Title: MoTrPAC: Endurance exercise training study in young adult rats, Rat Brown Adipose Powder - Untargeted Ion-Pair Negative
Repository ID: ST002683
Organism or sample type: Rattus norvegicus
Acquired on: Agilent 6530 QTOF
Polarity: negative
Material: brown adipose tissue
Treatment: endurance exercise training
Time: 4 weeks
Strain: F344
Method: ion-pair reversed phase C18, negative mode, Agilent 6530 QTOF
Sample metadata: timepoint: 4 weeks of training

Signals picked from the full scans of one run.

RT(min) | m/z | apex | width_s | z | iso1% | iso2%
1.11 | 1006.865 | 8.3e3 | 5 | - | - | -
1.11 | 1081.951 | 8.1e3 | 6 | - | - | -
1.11 | 1090.869 | 7.4e3 | 6 | - | - | -
1.11 | 1000.939 | 7.4e3 | 8 | 1 | 43 | -
1.11 | 1098.921 | 7.4e3 | 6 | - | - | -
1.11 | 1114.964 | 7.3e3 | 8 | 1 | 84 | -
1.11 | 548.914 | 7.3e3 | 5 | - | - | -
1.11 | 991.954 | 7.2e3 | 5 | 1 | 99 | -
1.11 | 224.030 | 7.0e3 | 5 | - | - | -
1.11 | 1179.931 | 6.5e3 | 7 | - | - | -
1.11 | 1097.929 | 5.9e3 | 4 | - | - | -
1.11 | 950.955 | 5.8e3 | 5 | 1 | 54 | -
1.11 | 1146.916 | 5.5e3 | 4 | - | - | -
1.11 | 618.944 | 5.5e3 | 10 | - | - | -
1.11 | 1186.853 | 5.5e3 | 4 | - | - | -
1.11 | 1173.451 | 5.3e3 | 5 | - | - | -
1.11 | 1187.923 | 5.2e3 | 7 | - | - | -
1.11 | 999.946 | 5.2e3 | 6 | - | - | -
1.11 | 767.062 | 4.8e3 | 6 | - | - | -
1.11 | 1123.454 | 4.7e3 | 6 | 1 | 87 | -
1.11 | 983.970 | 4.7e3 | 6 | - | - | -
1.11 | 814.904 | 4.7e3 | 7 | - | - | -
1.11 | 1016.914 | 4.6e3 | 4 | - | - | -
1.11 | 452.934 | 4.6e3 | 4 | - | - | -
1.11 | 1180.434 | 4.5e3 | 5 | 2 | 223 | -
1.11 | 1074.463 | 4.5e3 | 6 | 1 | 82 | -
1.11 | 669.082 | 4.4e3 | 6 | - | - | -
1.11 | 1156.469 | 4.3e3 | 6 | - | - | -
1.11 | 865.039 | 4.2e3 | 6 | - | - | -
1.11 | 646.894 | 4.1e3 | 5 | - | - | -
1.11 | 1139.434 | 4.1e3 | 5 | - | - | -
1.11 | 307.036 | 4.1e3 | 5 | - | - | -
1.11 | 1041.450 | 3.6e3 | 5 | - | - | -
1.11 | 966.932 | 3.4e3 | 4 | - | - | -
1.11 | 1116.466 | 3.3e3 | 5 | - | - | -
1.11 | 963.019 | 3.0e3 | 5 | - | - | -
1.11 | 881.017 | 2.6e3 | 6 | - | - | -
1.11 | 407.092 | 2.3e3 | 6 | - | - | -
1.13 | 685.055 | 4.0e3 | 6 | - | - | -
1.13 | 489.098 | 4.0e3 | 6 | - | - | -
